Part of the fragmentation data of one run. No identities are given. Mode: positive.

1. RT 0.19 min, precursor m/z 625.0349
{"productMz": [622.0283, 623.0310, 540.0043, 477.9878, 558.0154, 475.9927, 541.0080, 393.9688, 289.9392, 351.9565, 331.9529, 415.9734, 455.9873, 413.9756, 269.9326, 559.0195, 478.9863, 395.9631, 311.9457, 290.9271, 125.9919, 291.9369], "int": [100, 39, 16, 8, 7, 4, 4, 4, 3, 3, 2, 2, 2, 2, 2, 2, 2, 2, 2, 1, 1, 1]}

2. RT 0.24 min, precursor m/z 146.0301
{"productMz": [84.0822, 112.0817, 82.0665, 84.0459, 138.9636, 86.9945, 128.0160, 110.0308, 82.0161, 131.0916, 105.0068, 94.0123, 130.0859, 85.0872, 112.0022, 120.9534, 110.0142, 117.0599], "int": [100, 12, 11, 11, 9, 8, 8, 7, 7, 6, 6, 5, 5, 4, 4, 4, 4, 4]}

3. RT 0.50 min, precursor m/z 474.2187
{"productMz": [132.1016, 86.0978, 185.0424, 230.9926, 133.1054, 258.1143, 120.0538, 259.1113, 85.0305, 266.1001, 204.0320, 208.0405, 213.1141, 283.1462, 131.8323, 144.0651, 87.0927, 136.0742, 129.1002, 156.0772, 177.0845, 283.0328], "int": [100, 48, 14, 14, 12, 12, 11, 9, 9, 9, 9, 8, 8, 8, 8, 8, 8, 8, 8, 7, 7, 7]}

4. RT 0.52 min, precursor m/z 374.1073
{"productMz": [136.0756, 165.0546, 182.0809, 123.0441, 147.0438, 119.0492, 137.0791, 166.0579, 183.0832, 91.0560, 148.0472, 124.0469, 95.0498, 120.0531, 103.0551], "int": [100, 80, 62, 32, 19, 16, 8, 7, 7, 3, 2, 2, 2, 1, 1]}

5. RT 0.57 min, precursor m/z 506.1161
{"productMz": [165.0541, 182.0800, 136.0758, 123.0433, 119.0489, 183.0842, 166.0569, 137.0777, 147.0415, 213.0107, 95.0468, 121.0620, 204.0261, 322.0811, 165.1028, 258.0782, 120.0518, 130.0467, 168.0709, 176.0829, 224.0558, 148.0402], "int": [100, 81, 69, 18, 17, 12, 10, 9, 8, 5, 5, 5, 4, 4, 3, 3, 3, 3, 3, 3, 3, 3]}

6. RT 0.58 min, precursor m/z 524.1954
{"productMz": [165.0536, 182.0805, 136.0751, 123.0432, 147.0413, 183.0841, 137.0784, 119.0505, 166.0594, 91.0550, 149.0245, 314.1288, 258.0763, 127.0398, 202.0259, 158.0771, 407.1147, 121.0664, 184.0844, 198.9824, 347.0526, 77.0393], "int": [100, 98, 98, 22, 13, 12, 11, 9, 5, 5, 4, 3, 3, 3, 3, 3, 2, 2, 2, 2, 2, 2]}

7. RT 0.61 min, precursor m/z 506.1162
{"productMz": [136.0749, 165.0538, 182.0804, 166.0561, 147.0414, 137.0769, 227.0652, 123.0434, 119.0492, 179.0436, 164.9911, 167.0564, 213.0152, 183.0824, 464.0916, 199.9680, 149.0026, 110.0764, 91.9591, 201.1535, 138.0865, 193.0171], "int": [100, 99, 96, 23, 21, 14, 13, 12, 9, 8, 6, 6, 5, 5, 5, 5, 5, 5, 5, 5, 5, 5]}

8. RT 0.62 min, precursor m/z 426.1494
{"productMz": [182.0808, 136.0755, 165.0545, 123.0441, 147.0435, 166.0575, 119.0490, 137.0781, 183.0851, 91.0555, 124.0457, 148.0474, 192.0322, 167.0607, 95.0506, 113.0341, 138.0789, 120.0520, 130.0499], "int": [100, 92, 82, 22, 16, 12, 12, 10, 7, 3, 2, 2, 2, 2, 1, 1, 1, 1, 1]}

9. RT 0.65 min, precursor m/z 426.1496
{"productMz": [136.0755, 165.0543, 182.0809, 123.0437, 119.0489, 147.0434, 183.0829, 137.0783, 166.0579, 130.0498, 231.0424, 177.0316, 120.0520, 179.0467, 95.0497, 235.0198, 91.0561, 307.0805, 148.0454, 355.0710, 308.0863, 124.0486], "int": [100, 78, 69, 23, 14, 14, 9, 8, 8, 4, 3, 3, 3, 3, 2, 2, 2, 2, 2, 2, 2, 2]}

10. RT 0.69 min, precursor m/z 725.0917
{"productMz": [622.0275, 104.0714, 623.0268, 87.0457, 540.0048, 624.0350, 86.0602, 152.0583, 105.0729, 177.0341, 558.0283, 621.9449, 231.0459, 87.0719, 106.0783, 103.9193, 378.0131, 323.9843, 651.0992, 355.0752, 434.8858, 477.9965], "int": [100, 37, 11, 8, 6, 4, 4, 4, 3, 2, 2, 2, 2, 2, 2, 2, 2, 2, 2, 2, 2, 2]}

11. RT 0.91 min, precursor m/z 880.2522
{"productMz": [121.0283, 258.0397, 289.0668, 267.0893, 283.0860, 284.0801, 241.0715, 151.0406, 175.1291, 122.0316, 205.0811, 451.1229, 140.0401, 271.0633, 322.0937, 95.0507, 477.1560, 433.0999, 486.0663, 211.0594, 235.0690, 169.0488], "int": [100, 42, 33, 30, 25, 23, 18, 17, 17, 16, 15, 15, 14, 13, 13, 13, 13, 13, 12, 12, 12, 11]}

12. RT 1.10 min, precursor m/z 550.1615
{"productMz": [385.0843, 222.0206, 176.0150, 238.0153, 339.0782, 367.0712, 387.0921, 386.0848, 120.0808, 220.0043, 192.0079, 255.0045, 223.0233, 384.0932, 91.0532, 368.0733, 340.0844, 321.0619, 366.0765, 121.0837, 383.0878, 237.0229], "int": [100, 58, 58, 47, 44, 42, 35, 30, 26, 26, 24, 23, 17, 15, 14, 14, 13, 13, 12, 11, 11, 9]}

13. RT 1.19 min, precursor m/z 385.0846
{"productMz": [120.0801, 166.0860, 176.0137, 107.0486, 152.0544, 203.0860, 103.0553, 318.0244, 183.0877, 192.0511, 197.0798, 186.0239, 136.0640, 93.0714, 201.1068, 175.0869, 252.9835, 172.9651, 223.0379, 263.1306, 172.0797, 287.0169], "int": [100, 79, 19, 14, 14, 14, 11, 11, 11, 10, 10, 10, 9, 9, 9, 8, 8, 8, 8, 8, 8, 8]}

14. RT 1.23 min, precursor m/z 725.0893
{"productMz": [622.0273, 104.0702, 623.0263, 152.0519, 105.0732, 539.9957, 475.9884, 87.0481, 316.9048, 120.0777, 500.0039, 608.8699, 367.0465, 184.0602, 561.0339, 429.1411, 455.0120, 553.4601, 177.0261, 605.0049, 203.2175, 429.4872], "int": [100, 73, 16, 14, 12, 11, 10, 9, 9, 8, 8, 8, 8, 7, 7, 7, 7, 7, 7, 7, 6, 6]}

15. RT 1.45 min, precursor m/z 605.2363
{"productMz": [245.1122, 217.0835, 246.1171, 241.0839, 311.0425, 203.0504, 127.0458, 199.0835, 552.2036, 333.1413, 314.1447, 384.0070, 154.0519, 246.0208, 304.1090, 334.1519, 408.9303, 196.1097, 228.1069, 286.0813, 250.7652, 274.1002], "int": [100, 18, 14, 10, 9, 9, 8, 8, 8, 8, 8, 7, 7, 7, 7, 7, 7, 7, 7, 7, 7, 7]}

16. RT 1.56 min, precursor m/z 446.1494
{"productMz": [152.0551, 131.0594, 157.0598, 346.9532, 153.0407, 154.0569, 116.0743, 135.0339, 164.9868, 393.1587, 151.0899, 171.1472, 201.0042, 334.8208, 248.9171, 148.0600, 191.0032, 269.0268, 410.2716, 153.0645, 173.0827, 212.0964], "int": [100, 11, 10, 9, 8, 8, 8, 8, 7, 7, 6, 6, 6, 6, 6, 6, 6, 6, 6, 5, 5, 5]}

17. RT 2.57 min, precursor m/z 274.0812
{"productMz": [228.0748, 186.0545, 176.0722, 203.0807, 229.0784, 274.0835, 213.0652, 201.0662, 174.0518, 202.0678, 230.0876, 162.0755, 200.0851, 156.0443, 204.0849, 212.9457, 140.9829, 177.0209, 162.0534, 160.0383, 158.0832, 182.9559], "int": [100, 21, 18, 17, 15, 15, 14, 13, 11, 10, 10, 8, 6, 6, 6, 6, 5, 5, 5, 5, 5, 5]}

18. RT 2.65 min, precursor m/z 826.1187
{"productMz": [622.0287, 188.0704, 205.0964, 623.0310, 189.0736, 146.0597, 624.0314, 540.0063, 206.0999, 159.0920], "int": [100, 35, 19, 14, 5, 3, 2, 2, 1, 1]}

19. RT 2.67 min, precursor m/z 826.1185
{"productMz": [622.0286, 188.0704, 205.0965, 623.0303, 189.0732, 146.0594, 206.0989, 624.0305, 540.0067], "int": [100, 41, 16, 14, 4, 3, 2, 2, 2]}

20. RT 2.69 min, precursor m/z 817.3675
{"productMz": [205.0968, 188.0701, 206.0995, 189.0714, 409.1853, 146.0600, 207.1019, 410.1871, 190.0718, 144.0804], "int": [100, 58, 14, 7, 7, 3, 2, 2, 1, 1]}

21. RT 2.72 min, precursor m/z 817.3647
{"productMz": [205.0964, 188.0706, 206.0996, 189.0730, 409.1871, 146.0599, 207.1024, 410.1899, 159.0917, 144.0790, 118.0636], "int": [100, 65, 16, 8, 4, 4, 2, 2, 1, 1, 1]}

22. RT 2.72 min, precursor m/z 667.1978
{"productMz": [463.1051, 277.0283, 446.0771, 465.1079, 464.1074, 259.0168, 332.0312, 622.0286, 215.0247, 447.0829, 188.0722, 334.0481, 462.1069, 132.0769, 130.0599, 448.0695, 418.0930, 233.0019, 276.0347, 420.1113, 288.0477, 388.0698], "int": [100, 35, 33, 28, 27, 22, 20, 16, 16, 14, 13, 13, 13, 13, 12, 12, 12, 11, 11, 11, 10, 10]}

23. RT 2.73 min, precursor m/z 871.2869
{"productMz": [463.1036, 464.1118, 188.0696, 465.1082, 446.0757, 205.0958, 466.1138, 277.0251, 462.1053, 461.1094, 332.0299, 333.0434, 365.0282, 649.1787, 418.0807, 467.1236, 723.1468, 447.0869, 402.0866, 448.0706, 130.0690, 259.0154], "int": [100, 27, 23, 19, 16, 12, 10, 10, 9, 7, 7, 7, 5, 5, 5, 5, 5, 5, 5, 5, 4, 4]}

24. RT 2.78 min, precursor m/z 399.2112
{"productMz": [188.0704, 146.0605, 205.0952, 189.0734, 159.0926, 170.0643, 132.0781, 144.0796, 339.0839, 188.1143, 208.9834, 100.0005, 206.0961, 135.0524, 190.0838, 144.1045, 167.0055, 171.0588, 133.9708, 207.1038, 250.1106, 118.0643], "int": [100, 33, 24, 22, 12, 9, 8, 7, 5, 5, 5, 4, 4, 4, 4, 4, 3, 3, 3, 3, 3, 3]}

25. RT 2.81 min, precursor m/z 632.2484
{"productMz": [447.1343, 188.0705, 205.0960, 243.0432, 448.1341, 261.0561, 279.0634, 132.0801, 316.0584, 240.0508, 315.1658, 190.0738, 342.1700, 219.0707, 199.0638, 262.0611, 234.0659, 280.0616, 202.0740, 330.0789, 147.0625, 402.1353], "int": [100, 63, 50, 23, 20, 20, 19, 16, 16, 13, 13, 13, 13, 12, 11, 11, 10, 10, 10, 10, 10, 10]}

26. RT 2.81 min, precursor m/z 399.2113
{"productMz": [188.0700, 146.0603, 205.0966, 189.0739, 144.0796, 147.0659, 132.0780, 115.9616, 104.0633, 159.0922, 182.0292, 142.0852, 156.0548, 118.0619, 187.0069, 189.1611, 98.8941, 142.9920, 303.0916, 136.0617, 151.1266, 259.0170], "int": [100, 40, 17, 16, 12, 10, 8, 8, 6, 6, 6, 6, 6, 5, 5, 5, 5, 4, 4, 4, 4, 4]}

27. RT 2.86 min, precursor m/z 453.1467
{"productMz": [188.0706, 146.0587, 205.0952, 189.0742, 159.0892, 144.0848, 170.0902, 131.0708, 160.0957, 132.0798, 147.0619, 146.0900, 206.0991, 188.1202, 383.9134, 161.0797, 309.0363, 170.0613, 359.2439, 171.0661, 174.0231, 190.0825], "int": [100, 20, 19, 11, 10, 6, 5, 5, 5, 4, 4, 4, 3, 3, 3, 3, 3, 3, 3, 3, 3, 2]}

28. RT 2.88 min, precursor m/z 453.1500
{"productMz": [188.0699, 146.0600, 205.0964, 189.0739, 170.0579, 144.0820, 118.0652, 104.0552, 132.0423, 160.1071, 190.0768, 190.1386, 147.0620, 135.0708, 132.1040, 206.0920, 107.0910, 194.0961, 302.0816, 143.0728, 237.1177, 251.0390], "int": [100, 20, 17, 16, 8, 7, 4, 4, 4, 3, 3, 3, 3, 3, 3, 3, 3, 3, 3, 3, 3, 3]}

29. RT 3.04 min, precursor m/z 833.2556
{"productMz": [205.0965, 188.0702, 189.0728, 206.0994, 447.1267, 146.0597, 188.1125, 625.0311, 583.0054, 221.0942, 528.5759, 190.0811, 406.0444, 142.0686, 651.2674, 147.1108, 207.0965, 478.5863, 412.9973, 491.0801, 147.0819, 499.5509], "int": [100, 80, 22, 18, 9, 8, 8, 7, 7, 7, 6, 6, 6, 6, 6, 6, 6, 6, 6, 6, 5, 5]}

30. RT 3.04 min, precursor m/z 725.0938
{"productMz": [622.0284, 104.0701, 188.0704, 623.0236, 189.0764, 106.0725, 87.0426, 205.0967, 405.4236, 331.9638, 227.0781, 401.0397, 474.9698, 497.5131, 540.0057, 624.0225, 191.9746, 397.0202, 622.1644, 448.2136, 235.0191, 701.9651], "int": [100, 98, 32, 25, 24, 17, 15, 14, 13, 13, 12, 12, 12, 12, 11, 11, 10, 10, 10, 10, 9, 9]}

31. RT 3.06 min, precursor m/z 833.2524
{"productMz": [188.0686, 205.0951, 189.0732, 206.0966, 316.9911, 209.0812, 323.0222, 431.1454, 305.0054, 622.0181, 481.4919, 132.0858, 630.1498, 541.0366, 294.9875, 500.9427, 227.0736, 662.1252, 188.9478, 389.0026, 487.1059, 830.3906], "int": [100, 94, 17, 16, 7, 6, 6, 6, 6, 6, 6, 6, 6, 5, 5, 5, 5, 5, 5, 5, 5, 5]}

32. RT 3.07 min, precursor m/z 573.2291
{"productMz": [188.0700, 205.0959, 144.0806, 146.0584, 323.2296, 168.0684, 288.9402, 544.8914, 130.0711, 132.0786, 350.9722, 160.0870, 170.0535, 390.9855, 432.9763, 261.9804, 414.1132, 281.9763, 147.0607, 159.0873, 303.0327, 186.0971], "int": [100, 26, 14, 12, 10, 9, 9, 9, 8, 8, 8, 8, 7, 7, 7, 7, 7, 7, 6, 6, 6, 6]}

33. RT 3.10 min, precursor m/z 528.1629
{"productMz": [188.0701, 146.0587, 205.0951, 189.0758, 279.0680, 160.0937, 159.0885, 170.0680, 206.0984, 217.8540, 261.0447, 326.0418, 252.0514, 130.0961, 426.0411, 227.1006, 260.0576, 278.0602, 380.9427, 145.0872, 251.8494, 386.0435], "int": [100, 19, 13, 9, 5, 4, 4, 4, 4, 3, 3, 3, 3, 3, 3, 3, 3, 3, 3, 3, 3, 3]}

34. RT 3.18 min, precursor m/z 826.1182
{"productMz": [622.0275, 188.0689, 205.0969, 623.0326, 540.0008, 206.0965, 189.0730, 624.0356, 477.9912, 159.0900, 325.1118, 415.9808, 190.0722, 622.1672, 163.0624, 204.0575, 644.0239, 289.0937, 142.0734, 146.0638, 478.9562, 616.9285], "int": [100, 48, 24, 20, 5, 5, 5, 3, 3, 3, 3, 2, 2, 2, 2, 2, 2, 2, 2, 2, 2, 2]}

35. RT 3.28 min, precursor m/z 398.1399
{"productMz": [147.0585, 151.9823, 118.0320, 268.0800, 115.9581, 380.1266, 130.0337, 151.0686, 197.0379, 245.1141, 235.1056, 222.0777, 92.9898, 232.0444, 188.0785, 188.9999, 203.0561, 131.0701, 136.0618, 163.0456, 114.0355, 148.0964], "int": [100, 49, 40, 27, 22, 19, 14, 14, 14, 13, 12, 12, 11, 11, 10, 10, 10, 9, 9, 9, 9, 9]}

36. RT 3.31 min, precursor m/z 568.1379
{"productMz": [231.0420, 177.0325, 243.0426, 421.0836, 131.0447, 178.0319, 245.0563, 136.0379, 235.0182, 140.0161, 306.0744, 170.0264, 271.0214, 550.1172, 97.0285, 113.0357, 179.0339, 142.0300, 232.0450, 475.0890, 212.0785, 193.0586], "int": [100, 87, 53, 31, 28, 27, 24, 24, 24, 20, 19, 19, 19, 17, 16, 15, 14, 13, 13, 12, 12, 12]}

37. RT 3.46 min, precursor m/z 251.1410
{"productMz": [163.0400, 135.0446, 145.0289, 117.0343, 164.0426, 89.0405, 136.0472, 107.0501, 146.0318, 118.0368, 234.1116], "int": [100, 41, 33, 22, 9, 6, 4, 3, 2, 2, 2]}

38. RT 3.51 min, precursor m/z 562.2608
{"productMz": [180.0878, 251.1378, 163.0389, 235.1175, 181.0930, 362.0036, 252.1383, 271.0547, 234.1148, 312.1264, 162.0181, 455.1262, 121.0581, 157.1398, 528.1164, 396.9927, 392.2135, 366.1067, 510.1057, 131.0277, 86.0955, 132.0448], "int": [100, 19, 13, 13, 10, 8, 7, 7, 7, 6, 6, 6, 5, 5, 5, 5, 4, 4, 4, 4, 4, 4]}

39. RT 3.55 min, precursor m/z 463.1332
{"productMz": [253.0601, 271.0727, 225.0638, 198.0531, 227.0795, 254.0638, 243.0735, 463.1319, 180.0710, 201.0664, 106.0545, 174.0626, 226.0677, 84.0434, 255.0594, 168.0273, 435.7489, 231.7750, 279.0925, 146.9710, 226.0961, 282.0199], "int": [100, 36, 31, 23, 21, 20, 18, 15, 15, 15, 14, 14, 13, 13, 13, 12, 12, 12, 11, 11, 11, 11]}

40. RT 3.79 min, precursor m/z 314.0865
{"productMz": [152.0569, 136.0612, 135.0299, 97.0300, 110.0722, 110.0356, 153.0374, 153.0572, 136.0310, 221.1723, 137.0574, 155.0347, 84.0433, 98.9989, 248.1701, 129.1047, 156.0772, 258.1646, 109.0526, 85.0452, 213.0792, 266.1815], "int": [100, 84, 42, 21, 17, 12, 10, 8, 8, 7, 7, 7, 7, 6, 6, 6, 6, 5, 5, 5, 5, 4]}

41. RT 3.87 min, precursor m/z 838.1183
{"productMz": [622.0280, 217.0966, 144.0810, 623.0303, 218.0993, 624.0323, 145.0826, 540.0007], "int": [100, 31, 18, 15, 4, 3, 2, 2]}

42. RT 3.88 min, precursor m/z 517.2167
{"productMz": [163.0390, 144.0822, 217.0975, 135.0401, 117.0318, 164.0427, 129.1025, 145.0293, 170.0653, 114.0993, 107.0479, 121.0231, 145.0844, 103.0598, 110.0683, 128.0271, 235.1455, 120.0822, 462.4097, 115.0513, 244.1502, 167.0879], "int": [100, 27, 15, 9, 7, 6, 6, 5, 5, 5, 4, 4, 4, 4, 4, 4, 4, 4, 4, 4, 4, 4]}

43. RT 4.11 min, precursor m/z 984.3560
{"productMz": [177.0546, 160.0967, 142.0848, 984.3528, 339.1047, 322.1462, 125.0603, 178.0580, 321.0926, 161.1016, 340.1143, 501.1557, 143.0889, 179.0548, 202.1019, 271.0559, 304.1338, 355.1867, 448.1794, 85.0305, 107.0519, 145.0272], "int": [100, 57, 34, 31, 26, 23, 18, 12, 10, 9, 8, 6, 6, 6, 6, 6, 5, 5, 5, 5, 4, 4]}

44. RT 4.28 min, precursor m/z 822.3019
{"productMz": [177.0542, 160.0961, 142.0863, 322.1469, 339.1068, 178.0582, 125.0594, 822.2997, 145.0280, 321.0968, 161.1000, 124.0759, 143.0867, 195.0654, 271.0583, 260.1094, 97.0671, 286.1242, 98.0641, 179.0573, 202.1102, 304.1359], "int": [100, 85, 45, 21, 16, 16, 12, 11, 6, 6, 5, 5, 5, 5, 4, 3, 3, 3, 3, 3, 3, 3]}

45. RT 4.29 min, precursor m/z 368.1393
{"productMz": [214.0834, 270.0739, 286.0437, 215.0854, 162.0573, 129.0981, 192.0872, 130.0980, 163.0389, 269.0692, 254.0543, 83.0202, 123.0415, 153.0589, 142.0425, 324.1295, 341.1466, 271.0709, 282.0704, 163.1709, 342.0615, 105.0718], "int": [100, 57, 13, 13, 11, 10, 9, 9, 9, 9, 8, 8, 8, 8, 7, 7, 7, 7, 7, 7, 7, 7]}

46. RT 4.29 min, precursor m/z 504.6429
{"productMz": [271.0592, 272.0634, 147.0445, 163.0360, 151.0768, 433.1047, 119.0484, 434.1104, 273.0724, 148.0475, 129.1024, 124.0425, 122.0266, 131.1186, 209.0765, 229.1467, 130.0462, 293.0965, 158.0857, 229.1174, 86.1009, 162.0179], "int": [100, 17, 14, 5, 5, 4, 4, 3, 3, 3, 3, 3, 3, 2, 2, 2, 2, 2, 2, 2, 2, 2]}

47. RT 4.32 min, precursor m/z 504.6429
{"productMz": [271.0584, 272.0618, 147.0428, 122.0259, 273.0680, 164.0432, 139.0396, 132.0813, 105.0137, 269.0139, 81.0340, 86.1028, 342.0562, 111.1246, 129.1014, 149.0532, 201.1284, 367.0430, 195.0558, 132.0561, 166.0488, 111.0404], "int": [100, 14, 10, 10, 6, 6, 4, 3, 3, 3, 3, 3, 3, 3, 3, 3, 3, 3, 3, 3, 3, 3]}

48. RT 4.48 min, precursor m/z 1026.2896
{"productMz": [147.0439, 293.1013, 121.0281, 258.0422, 413.1218, 271.0579, 420.0942, 289.0692, 294.1031, 579.1687, 414.1222, 148.0468, 283.0819, 265.0700, 169.0483, 275.0889, 111.0461, 223.0565, 284.0805, 139.0379, 232.0660, 392.0782], "int": [100, 85, 75, 57, 35, 31, 27, 23, 22, 15, 15, 14, 14, 14, 12, 12, 9, 8, 8, 8, 7, 7]}

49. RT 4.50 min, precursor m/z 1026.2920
{"productMz": [293.1005, 147.0434, 121.0279, 413.1198, 258.0400, 271.0586, 289.0684, 283.0770, 420.0941, 414.1234, 294.1044, 579.1741, 148.0468, 265.0691, 284.0777, 214.0525, 169.0482, 231.1039, 272.0585, 259.0491, 232.0611, 111.0446], "int": [100, 71, 59, 37, 29, 27, 23, 22, 19, 17, 15, 14, 13, 12, 12, 10, 10, 10, 9, 8, 8, 7]}

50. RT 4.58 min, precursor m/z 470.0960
{"productMz": [147.0431, 121.0292, 293.1012, 119.0487, 271.0574, 122.0318, 183.1119, 187.0734, 175.1240, 169.0456, 129.1014, 244.0712, 173.0595, 139.0408, 83.0582, 163.0383, 256.0636, 213.0887, 379.0357, 222.1181, 177.0579, 215.0672], "int": [100, 28, 23, 14, 9, 8, 7, 7, 6, 6, 6, 5, 5, 5, 5, 5, 5, 5, 5, 4, 4, 4]}

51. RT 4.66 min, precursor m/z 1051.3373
{"productMz": [283.0921, 271.0589, 293.1030, 147.0431, 284.0982, 445.1402, 301.0661, 272.0595, 121.0290, 445.1902, 596.1730, 725.2059, 413.1225, 302.1761, 231.0942, 217.0788, 302.0681, 414.1198, 737.2065, 170.1317, 265.0640, 161.1024], "int": [100, 90, 69, 66, 41, 41, 33, 31, 30, 22, 22, 21, 20, 18, 16, 16, 16, 15, 15, 14, 14, 13]}

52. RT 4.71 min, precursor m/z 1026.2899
{"productMz": [147.0440, 293.1009, 121.0286, 413.1215, 258.0420, 275.0907, 294.1039, 283.0811, 289.0694, 414.1259, 148.0468, 257.0797, 231.0998, 169.0493, 213.0900, 249.0725, 420.0983, 122.0308, 265.0706, 111.0442, 271.0587, 259.0491], "int": [100, 77, 52, 30, 22, 21, 16, 12, 12, 10, 10, 9, 8, 8, 7, 7, 7, 6, 6, 5, 5, 5]}

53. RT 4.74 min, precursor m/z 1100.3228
{"productMz": [293.1013, 271.0600, 147.0437, 466.1086, 433.1122, 270.0524, 121.0283, 294.1047, 725.2079, 484.1201, 646.1741, 628.1648, 467.1188, 272.0607, 1100.3268, 198.0749, 595.1690, 148.0478, 288.0622, 434.1141, 346.0854, 576.1463], "int": [100, 93, 92, 57, 56, 40, 40, 26, 24, 22, 22, 19, 19, 18, 18, 18, 16, 16, 16, 15, 11, 11]}

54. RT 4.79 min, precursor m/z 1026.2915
{"productMz": [147.0436, 293.1012, 121.0284, 258.0415, 413.1208, 275.0894, 420.0935, 289.0700, 271.0583, 414.1211, 148.0473, 294.1034, 283.0804, 169.0467, 111.0442, 249.0742, 265.0706, 284.0806, 421.0956, 231.1003, 259.0436, 392.0760], "int": [100, 83, 54, 44, 37, 30, 26, 22, 21, 19, 19, 17, 14, 10, 9, 8, 8, 8, 7, 7, 7, 6]}

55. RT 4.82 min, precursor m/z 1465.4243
{"productMz": [1465.4253, 541.1121, 703.1646, 1011.2743, 1173.3254, 704.1664, 542.1141, 1157.3087, 1012.2772, 865.2159, 1158.3168, 271.0589, 1174.3273, 849.2227, 1303.3665, 1304.3704, 995.2599, 1013.2820, 866.2206, 1175.3308, 543.1182, 850.2316], "int": [100, 83, 75, 49, 34, 30, 29, 26, 25, 24, 22, 21, 21, 17, 16, 14, 14, 9, 9, 9, 8, 8]}

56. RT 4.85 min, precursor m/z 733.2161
{"productMz": [147.0443, 541.1099, 271.0586, 293.1007, 542.1158, 703.1652, 148.0450, 177.0546, 704.1639, 272.0604, 121.0292, 294.1128, 97.0246, 544.1362, 111.0423, 171.0876, 200.1371, 85.0306, 546.7781, 141.1035, 415.0828, 78.9304], "int": [100, 83, 52, 38, 34, 33, 18, 10, 10, 10, 9, 8, 7, 6, 6, 6, 6, 6, 6, 6, 6, 5]}

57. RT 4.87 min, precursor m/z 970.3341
{"productMz": [354.1327, 516.1861, 355.1357, 293.1006, 147.0441, 970.3303, 517.1910, 177.0543, 336.1219, 808.2752, 294.1031, 498.1724, 228.1001, 271.0597, 356.1397, 433.1153, 646.2200, 213.0892, 337.1184, 229.1066, 311.0915, 501.1592], "int": [100, 27, 27, 22, 17, 17, 12, 12, 11, 9, 8, 7, 6, 5, 5, 4, 4, 4, 4, 3, 3, 3]}

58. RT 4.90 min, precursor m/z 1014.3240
{"productMz": [398.1224, 380.1102, 542.1647, 399.1249, 147.0438, 293.1024, 272.0886, 560.1733, 381.1096, 543.1660, 271.0588, 148.0467, 1014.3212, 440.1352, 294.1045, 722.2285, 400.1272, 887.2589, 309.1005, 111.0437, 455.1566, 853.2867], "int": [100, 39, 34, 33, 28, 25, 19, 18, 16, 12, 11, 9, 8, 7, 7, 7, 6, 6, 6, 5, 5, 5]}

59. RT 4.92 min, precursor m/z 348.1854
{"productMz": [123.0443, 222.1111, 293.1855, 165.0532, 112.1144, 223.1132, 137.0588, 177.0540, 294.1873, 136.0757, 86.0991, 222.0414, 100.0782, 149.0621, 125.1079, 103.0577, 124.0473, 94.0550, 166.0550, 310.0754, 110.9796, 105.0351], "int": [100, 54, 19, 11, 7, 6, 5, 5, 4, 4, 4, 4, 3, 3, 3, 3, 3, 3, 3, 3, 3, 3]}

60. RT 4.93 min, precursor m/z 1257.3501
{"productMz": [293.1012, 147.0435, 271.0592, 294.1057, 270.0507, 269.0427, 121.0287, 433.1098, 725.2053, 272.0622, 275.0907, 607.1437, 163.0398, 431.0851, 169.0490, 887.2578, 148.0472, 594.1257, 311.0507, 295.1061, 785.1901, 623.1407], "int": [100, 72, 58, 20, 16, 15, 15, 14, 13, 11, 8, 8, 8, 7, 7, 7, 7, 6, 6, 6, 5, 5]}

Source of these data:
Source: Solanum tuberosum
MS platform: maXis Impact
Preparation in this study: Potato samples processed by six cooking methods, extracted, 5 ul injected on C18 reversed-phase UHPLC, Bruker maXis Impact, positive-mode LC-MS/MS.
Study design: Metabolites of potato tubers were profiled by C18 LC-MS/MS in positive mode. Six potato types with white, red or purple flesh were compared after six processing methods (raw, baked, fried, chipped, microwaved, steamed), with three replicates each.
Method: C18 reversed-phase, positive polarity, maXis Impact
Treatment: raw (unprocessed)
Strain: Mountain Rose
Material: potato tuber
Flesh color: Red
Data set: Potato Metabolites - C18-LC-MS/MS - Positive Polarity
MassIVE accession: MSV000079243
